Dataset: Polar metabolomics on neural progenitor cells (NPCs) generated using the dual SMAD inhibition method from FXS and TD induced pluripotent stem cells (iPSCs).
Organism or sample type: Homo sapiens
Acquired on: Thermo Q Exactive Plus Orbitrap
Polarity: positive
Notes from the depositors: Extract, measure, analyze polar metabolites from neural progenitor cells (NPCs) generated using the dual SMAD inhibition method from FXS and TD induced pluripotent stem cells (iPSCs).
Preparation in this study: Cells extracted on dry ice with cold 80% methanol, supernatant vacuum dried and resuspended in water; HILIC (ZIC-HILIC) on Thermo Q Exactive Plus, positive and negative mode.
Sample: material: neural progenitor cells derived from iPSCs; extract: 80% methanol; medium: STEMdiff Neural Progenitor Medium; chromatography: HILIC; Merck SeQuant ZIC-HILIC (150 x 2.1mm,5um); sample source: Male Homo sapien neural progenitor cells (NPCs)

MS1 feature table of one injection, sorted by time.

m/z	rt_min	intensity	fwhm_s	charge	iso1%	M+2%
91.784	8.72	4.6e5	15	-	-	-
263.050	8.74	7.2e5	18	-	-	-
381.103	8.74	6.8e5	15	-	-	-
592.161	8.74	6.4e5	13	-	-	-
178.123	8.74	4.5e5	10	-	-	-
80.973	8.74	3.9e5	14	-	-	-
71.073	8.74	3.0e5	10	-	-	-
561.194	8.76	6.2e5	8	-	-	-
367.108	8.76	5.4e5	13	-	-	-
139.018	8.76	2.9e5	18	-	-	-
470.158	8.79	4.3e5	6	-	-	-
125.038	8.79	2.3e5	41	-	-	-
386.112	8.81	2.5e5	8	-	-	-
379.238	8.83	3.8e5	120	-	-	-
294.580	8.83	3.4e5	7	-	-	-
183.468	8.83	2.7e5	8	-	-	-
578.227	8.83	2.6e5	6	-	-	-
284.032	8.86	4.0e5	17	-	-	-
307.575	8.86	3.9e5	7	-	-	-
339.080	8.86	3.7e5	7	-	-	-
405.095	8.86	2.3e5	8	-	-	-
74.024	8.86	2.3e5	10	-	-	-
297.588	8.88	6.6e5	7	-	-	-
265.080	8.88	4.4e5	11	-	-	-
449.087	8.88	4.3e5	8	-	-	-
149.060	8.88	2.2e5	84	-	-	-
336.140	8.93	4.1e5	10	-	-	-
358.122	8.93	2.1e5	7	-	-	-
101.108	8.95	6.7e5	8	-	-	-
73.077	8.95	3.0e5	7	-	-	-
228.037	8.95	2.3e5	7	-	-	-
155.154	8.95	2.3e5	9	-	-	-
271.103	8.95	1.9e5	9	-	-	-
450.018	8.95	1.5e5	9	-	-	-
346.047	8.95	9.7e4	6	-	-	-
112.051	8.98	5.1e5	4	-	-	-
439.073	8.98	1.5e5	6	-	-	-
417.091	9.00	3.8e5	7	-	-	-
310.113	9.00	3.0e5	11	-	-	-
407.269	9.00	2.8e5	38	-	-	-
470.144	9.00	2.7e5	11	-	-	-
133.061	9.00	1.6e5	24	-	-	-
511.096	9.00	1.1e5	9	-	-	-
156.080	9.00	1.1e5	11	-	-	-
250.093	9.00	7.7e4	14	-	-	-
431.072	9.02	6.3e5	9	-	-	-
264.047	9.02	4.7e5	38	-	-	-
308.065	9.02	3.6e5	9	-	-	-
508.171	9.02	2.2e5	16	-	-	-
606.144	9.02	2.0e5	9	-	-	-
136.048	9.02	1.4e5	10	-	-	-
178.107	9.02	9.0e4	20	-	-	-
312.002	9.02	8.4e4	10	-	-	-
216.014	9.05	6.7e5	13	-	-	-
112.051	9.05	5.8e5	11	-	-	-
90.055	9.05	5.2e5	27	-	-	-
455.076	9.05	2.6e5	11	-	-	-
194.084	9.05	2.3e5	31	-	-	-
639.072	9.05	1.8e5	6	-	-	-
213.094	9.05	1.1e5	14	-	-	-
377.098	9.05	9.8e4	6	-	-	-
117.066	9.05	6.4e4	16	-	-	-
167.093	9.05	5.4e4	16	-	-	-
445.060	9.07	4.9e5	7	-	-	-
263.054	9.07	4.7e5	17	-	-	-
172.072	9.07	2.5e5	11	-	-	-
264.054	9.07	2.2e5	16	-	-	-
791.154	9.07	2.0e5	14	-	-	-
634.114	9.07	1.9e5	7	-	-	-
81.045	9.07	1.9e5	229	-	-	-
194.032	9.07	1.8e5	9	-	-	-
98.060	9.07	1.8e5	24	-	-	-
483.046	9.07	1.6e5	9	-	-	-
140.107	9.07	7.5e4	17	-	-	-
234.025	9.09	7.4e5	13	-	-	-
114.066	9.09	7.0e5	20	-	-	-
290.020	9.09	6.2e5	11	-	-	-
819.124	9.09	4.9e5	10	-	-	-
213.040	9.09	3.5e5	10	-	-	-
616.045	9.09	3.0e5	10	-	-	-
625.115	9.09	2.4e5	10	-	-	-
519.127	9.09	2.2e5	11	-	-	-
273.119	9.09	2.2e5	11	-	-	-
841.104	9.09	2.1e5	11	-	-	-
208.100	9.09	1.4e5	16	-	-	-
184.110	9.09	1.4e5	11	-	-	-
195.016	9.09	1.4e5	10	-	-	-
249.999	9.09	1.0e5	10	-	-	-
175.098	9.09	8.0e4	20	-	-	-
156.073	9.09	7.9e4	11	-	-	-
422.036	9.12	5.0e5	13	-	-	-
168.066	9.12	3.5e5	14	-	-	-
96.045	9.12	3.0e5	18	-	-	-
415.122	9.12	1.4e5	7	-	-	-
448.290	9.12	6.7e4	21	-	-	-
362.211	9.12	6.3e4	17	-	-	-
144.066	9.14	6.1e5	16	-	-	-
120.066	9.14	3.8e5	17	-	-	-
615.154	9.14	2.3e5	9	-	-	-
100.022	9.14	1.9e5	11	-	-	-
260.053	9.14	1.9e5	10	-	-	-
653.147	9.14	1.5e5	13	-	-	-
148.075	9.14	1.0e5	10	-	-	-
136.076	9.14	8.9e4	9	-	-	-
97.029	9.14	8.1e4	11	-	-	-
404.022	9.14	6.1e4	7	-	-	-
232.169	9.14	4.5e4	9	-	-	-
324.059	9.16	4.6e5	11	-	-	-
340.028	9.16	4.5e5	17	-	-	-
282.118	9.16	3.8e5	11	1	22	-
284.197	9.16	2.7e5	17	-	-	-
339.264	9.16	2.6e5	21	-	-	-
388.181	9.16	1.6e5	14	-	-	-
184.152	9.16	1.6e5	10	-	-	-
498.219	9.16	8.7e4	7	-	-	-
153.077	9.16	6.8e4	13	-	-	-
123.081	9.16	6.7e4	10	-	-	-
118.069	9.16	6.5e4	34	-	-	-
116.062	9.16	6.5e4	16	-	-	-
131.082	9.16	6.5e4	44	-	-	-
408.272	9.16	6.1e4	14	-	-	-
143.040	9.16	5.4e4	11	-	-	-
262.103	9.19	5.0e5	9	-	-	-
652.053	9.19	2.3e5	7	-	-	-
191.066	9.19	2.1e5	17	-	-	-
141.051	9.19	1.7e5	27	-	-	-
239.106	9.19	1.7e5	33	-	-	-
214.969	9.19	1.2e5	6	-	-	-
267.173	9.19	1.1e5	20	-	-	-
426.991	9.19	8.4e4	10	-	-	-
186.222	9.19	7.8e4	20	-	-	-
228.037	9.19	7.3e4	6	-	-	-
144.102	9.19	6.3e4	13	-	-	-
124.044	9.19	5.4e4	17	-	-	-
749.108	9.21	2.2e5	7	-	-	-
97.992	9.21	1.7e5	24	-	-	-
166.064	9.21	1.2e5	33	-	-	-
561.197	9.21	1.1e5	11	-	-	-
188.092	9.21	6.5e4	7	-	-	-
93.045	9.21	5.7e4	9	-	-	-
330.073	9.24	5.9e5	9	-	-	-
276.119	9.24	2.7e5	14	-	-	-
365.105	9.24	1.6e5	9	-	-	-
205.082	9.24	1.4e5	23	-	-	-
546.028	9.24	1.4e5	6	-	-	-
104.103	9.24	1.4e5	11	-	-	-
250.051	9.24	9.8e4	11	-	-	-
82.014	9.24	9.1e4	26	-	-	-
215.154	9.24	7.6e4	9	-	-	-
150.027	9.24	4.8e4	6	-	-	-
347.074	9.26	3.0e5	7	-	-	-
204.134	9.26	2.4e5	9	-	-	-
353.062	9.26	2.3e5	13	-	-	-
185.990	9.26	2.3e5	6	-	-	-
364.994	9.26	2.0e5	6	-	-	-
241.986	9.26	1.6e5	6	-	-	-
234.077	9.26	1.6e5	11	-	-	-
235.092	9.26	1.3e5	34	-	-	-
105.104	9.26	9.0e4	14	-	-	-
148.097	9.26	7.8e4	78	-	-	-
270.315	9.26	7.4e4	24	-	-	-
377.229	9.26	7.1e4	35	-	-	-
116.053	9.26	6.6e4	17	-	-	-
120.966	9.28	3.0e5	18	-	-	-
327.009	9.28	2.8e5	6	-	-	-
205.035	9.28	2.3e5	18	-	-	-
385.059	9.28	2.0e5	9	-	-	-
446.033	9.28	1.9e5	9	-	-	-
488.002	9.28	1.5e5	9	-	-	-
146.165	9.28	1.4e5	7	-	-	-
246.049	9.28	1.3e5	11	-	-	-
269.099	9.28	9.2e4	174	-	-	-
161.993	9.28	7.3e4	17	-	-	-
187.108	9.28	5.4e4	9	-	-	-
343.012	9.31	6.1e5	9	-	-	-
466.021	9.31	5.4e5	9	-	-	-
446.046	9.31	4.6e5	11	-	-	-
587.051	9.31	2.2e5	7	-	-	-
728.083	9.31	2.0e5	6	-	-	-
205.022	9.31	2.0e5	11	-	-	-
179.982	9.31	1.7e5	11	-	-	-
347.167	9.31	1.6e5	9	-	-	-
157.074	9.31	9.4e4	11	-	-	-
154.086	9.31	8.0e4	60	-	-	-
278.211	9.31	4.7e4	11	-	-	-
92.037	9.33	5.5e5	199	-	-	-
220.004	9.33	5.3e5	11	-	-	-
847.121	9.33	3.6e5	7	-	-	-
646.583	9.33	2.8e5	6	-	-	-
277.139	9.33	2.7e5	10	-	-	-
588.047	9.33	1.8e5	7	-	-	-
717.092	9.33	1.8e5	6	-	-	-
187.071	9.33	1.7e5	13	-	-	-
576.074	9.33	1.3e5	6	-	-	-
718.074	9.33	1.2e5	7	-	-	-
185.294	9.33	1.1e5	13	-	-	-
349.054	9.33	9.2e4	13	-	-	-
232.140	9.33	7.8e4	13	-	-	-
303.178	9.33	7.3e4	9	-	-	-
658.556	9.33	6.6e4	7	-	-	-
128.082	9.33	5.7e4	14	-	-	-
499.116	9.33	5.6e4	7	-	-	-
157.170	9.33	4.8e4	16	-	-	-
706.102	9.35	6.1e5	9	1	13	-
353.114	9.35	3.3e5	9	-	-	-
647.564	9.35	1.7e5	7	-	-	-
104.104	9.35	1.6e5	10	-	-	-
544.011	9.35	1.0e5	10	-	-	-
598.034	9.35	9.9e4	6	-	-	-
302.999	9.35	8.1e4	13	-	-	-
284.042	9.35	6.8e4	9	-	-	-
143.023	9.38	2.0e5	11	-	-	-
611.011	9.38	1.3e5	13	-	-	-
577.056	9.38	1.1e5	7	-	-	-
148.076	9.38	7.7e4	14	-	-	-
448.010	9.38	7.1e4	7	-	-	-
105.070	9.38	6.3e4	55	-	-	-
204.123	9.38	5.5e4	16	-	-	-
267.107	9.38	4.7e4	16	-	-	-
232.169	9.38	4.4e4	13	-	-	-
310.087	9.40	3.9e5	50	-	-	-
730.047	9.40	3.5e5	10	-	-	-
299.970	9.40	3.2e5	8	-	-	-
469.105	9.40	3.1e5	9	-	-	-
532.187	9.40	1.3e5	10	-	-	-
168.042	9.40	1.1e5	7	-	-	-
91.030	9.40	1.0e5	51	-	-	-
283.061	9.40	8.8e4	9	-	-	-
149.064	9.40	8.6e4	28	-	-	-
492.008	9.40	7.2e4	9	-	-	-
185.117	9.40	6.2e4	43	-	-	-
402.991	9.40	6.1e4	13	-	-	-
135.080	9.40	4.9e4	14	-	-	-
142.032	9.42	3.3e5	14	-	-	-
422.978	9.42	3.1e5	11	-	-	-
687.005	9.42	2.6e5	8	-	-	-
146.980	9.42	1.7e5	27	-	-	-
179.049	9.42	1.6e5	44	-	-	-
643.963	9.42	1.3e5	8	-	-	-
500.968	9.42	1.1e5	8	-	-	-
783.895	9.42	1.1e5	6	-	-	-
182.866	9.42	7.4e4	17	-	-	-
308.109	9.42	7.4e4	31	-	-	-
176.055	9.42	6.9e4	16	-	-	-
138.055	9.45	4.2e5	17	-	-	-
567.969	9.45	1.6e5	8	-	-	-
400.976	9.45	1.3e5	7	-	-	-
269.106	9.45	9.1e4	14	-	-	-
238.180	9.45	7.8e4	37	-	-	-
137.065	9.45	7.7e4	6	-	-	-
233.059	9.45	7.0e4	17	-	-	-
251.070	9.45	6.4e4	13	-	-	-
102.067	9.45	5.4e4	10	-	-	-
217.082	9.45	5.1e4	10	-	-	-
524.926	9.47	2.0e5	13	-	-	-
457.926	9.47	1.8e5	14	-	-	-
221.077	9.47	1.5e5	14	-	-	-
740.853	9.47	1.2e5	7	-	-	-
188.092	9.47	5.9e4	9	-	-	-
379.936	9.50	4.6e5	14	-	-	-
304.079	9.50	1.5e5	16	-	-	-
190.071	9.50	1.3e5	26	-	-	-
168.066	9.50	1.1e5	18	-	-	-
562.911	9.50	9.1e4	11	-	-	-
196.961	9.50	8.9e4	10	-	-	-
97.029	9.50	8.0e4	10	-	-	-
178.071	9.50	7.4e4	31	-	-	-
305.098	9.50	6.7e4	9	-	-	-
267.159	9.50	6.6e4	21	-	-	-
167.093	9.50	6.2e4	53	-	-	-
151.087	9.50	5.2e4	13	-	-	-
140.011	9.52	4.3e5	11	-	-	-
106.050	9.52	3.5e5	23	-	-	-
357.933	9.52	3.4e5	28	1	13	-
599.835	9.52	2.9e5	13	-	-	-
263.123	9.52	2.8e5	10	-	-	-
402.056	9.52	1.4e5	14	-	-	-
311.164	9.52	1.4e5	60	-	-	-
679.801	9.52	8.8e4	9	-	-	-
722.843	9.52	7.8e4	6	-	-	-
400.900	9.52	7.3e4	9	-	-	-
259.957	9.52	7.2e4	13	-	-	-
175.097	9.52	6.4e4	9	-	-	-
181.097	9.52	5.7e4	18	-	-	-
416.883	9.52	5.0e4	6	-	-	-
275.934	9.52	4.0e4	10	-	-	-
481.884	9.54	4.0e5	14	-	-	-
144.982	9.54	3.8e5	27	-	-	-
519.869	9.54	1.8e5	13	-	-	-
300.983	9.54	1.8e5	13	-	-	-
353.920	9.54	1.0e5	21	-	-	-
395.876	9.54	7.2e4	9	-	-	-
239.069	9.54	7.2e4	10	-	-	-
701.784	9.54	6.8e4	6	-	-	-
501.859	9.54	6.6e4	10	-	-	-
516.426	9.54	3.7e4	6	-	-	-
335.073	9.57	6.7e5	10	-	-	-
433.887	9.57	3.8e5	14	-	-	-
109.029	9.57	3.5e5	11	-	-	-
414.884	9.57	3.3e5	26	-	-	-
209.059	9.57	3.0e5	16	-	-	-
556.793	9.57	1.7e5	11	-	-	-
288.084	9.57	1.6e5	9	-	-	-
476.827	9.57	1.3e5	16	-	-	-
573.820	9.57	1.1e5	17	-	-	-
658.741	9.57	1.0e5	9	-	-	-
252.063	9.57	1.0e5	7	-	-	-
653.786	9.57	8.9e4	10	-	-	-
636.759	9.57	8.3e4	11	-	-	-
305.109	9.57	7.6e4	7	-	-	-
127.039	9.57	5.8e4	9	-	-	-
200.164	9.57	4.9e4	31	-	-	-
438.842	9.59	6.8e5	16	-	-	-
248.076	9.59	2.1e5	21	-	-	-
248.087	9.59	1.5e5	11	-	-	-
290.146	9.59	9.8e4	11	-	-	-
654.770	9.59	9.3e4	17	-	-	-
148.076	9.59	8.8e4	10	-	-	-
90.055	9.61	4.5e5	122	-	-	-
283.019	9.61	1.8e5	17	-	-	-
220.118	9.61	1.2e5	82	-	-	-
171.005	9.61	7.9e4	9	-	-	-
454.816	9.61	7.4e4	13	-	-	-
373.911	9.61	7.0e4	24	-	-	-
315.272	9.61	6.1e4	235	-	-	-
174.076	9.61	5.2e4	10	-	-	-
461.919	9.64	8.9e4	20	-	-	-
165.091	9.64	6.6e4	174	-	-	-
337.893	9.64	6.5e4	14	-	-	-
205.086	9.64	6.2e4	23	-	-	-
111.044	9.64	5.5e4	13	-	-	-
176.143	9.64	5.3e4	26	-	-	-
503.866	9.64	5.1e4	13	-	-	-
107.071	9.64	5.0e4	20	-	-	-
111.075	9.64	4.6e4	21	-	-	-
134.027	9.66	7.1e5	13	-	-	-
638.928	9.66	2.6e5	10	-	-	-
460.824	9.66	1.3e5	17	-	-	-
681.970	9.66	9.6e4	11	-	-	-
474.948	9.66	9.0e4	14	-	-	-
430.861	9.66	8.4e4	23	-	-	-
364.093	9.66	8.1e4	7	-	-	-
578.775	9.66	7.7e4	17	-	-	-
116.053	9.66	5.9e4	31	-	-	-
212.085	9.66	5.9e4	9	-	-	-
129.055	9.66	5.5e4	40	-	-	-
348.140	9.66	5.5e4	14	-	-	-
140.071	9.66	4.6e4	11	-	-	-
267.064	9.68	4.5e5	13	-	-	-
320.021	9.68	4.1e5	14	-	-	-
278.994	9.68	3.8e5	14	-	-	-
256.928	9.68	3.1e5	27	-	-	-
376.971	9.68	2.5e5	14	-	-	-
224.073	9.68	1.3e5	14	-	-	-
261.037	9.68	1.3e5	18	-	-	-
378.966	9.68	1.2e5	16	-	-	-
385.127	9.68	1.1e5	10	-	-	-
341.054	9.68	9.0e4	10	-	-	-
420.013	9.68	7.7e4	14	-	-	-
261.030	9.68	7.2e4	11	-	-	-
270.315	9.68	7.1e4	30	-	-	-
660.909	9.68	7.0e4	10	-	-	-
415.884	9.68	5.6e4	18	-	-	-
440.998	9.68	5.4e4	7	-	-	-
439.903	9.68	4.9e4	11	-	-	-
280.990	9.71	1.7e5	11	-	-	-
306.095	9.71	1.6e5	18	-	-	-
322.016	9.71	1.5e5	14	-	-	-
262.139	9.71	1.2e5	18	-	-	-
456.840	9.71	7.6e4	21	-	-	-
160.043	9.71	7.3e4	27	-	-	-
398.953	9.71	5.5e4	10	-	-	-
200.201	9.71	5.4e4	14	-	-	-
225.196	9.71	4.8e4	26	-	-	-
297.242	9.71	4.4e4	7	-	-	-
436.342	9.71	4.2e4	7	-	-	-
389.132	9.73	4.6e5	11	1	20	-
112.051	9.73	3.8e5	13	-	-	-
243.026	9.73	2.7e5	20	-	-	-
190.107	9.73	1.9e5	232	-	-	-
358.876	9.73	1.8e5	18	-	-	-
172.116	9.73	1.5e5	244	-	-	-
588.087	9.73	9.9e4	6	-	-	-
87.100	9.73	9.5e4	40	-	-	-
401.918	9.73	8.5e4	18	-	-	-
267.038	9.73	6.9e4	10	-	-	-
127.050	9.73	6.4e4	26	-	-	-
150.103	9.73	5.5e4	24	-	-	-
219.005	9.76	2.6e5	10	-	-	-
346.041	9.76	1.9e5	10	-	-	-
292.102	9.76	1.6e5	10	-	-	-
436.866	9.76	8.9e4	20	-	-	-
277.103	9.76	7.4e4	16	-	-	-
168.102	9.76	4.8e4	17	-	-	-
103.087	9.76	4.7e4	14	-	-	-
201.123	9.76	4.2e4	11	-	-	-
237.016	9.78	2.1e5	11	-	-	-
313.029	9.78	1.4e5	10	-	-	-
396.860	9.78	1.1e5	21	-	-	-
380.858	9.78	9.3e4	13	-	-	-
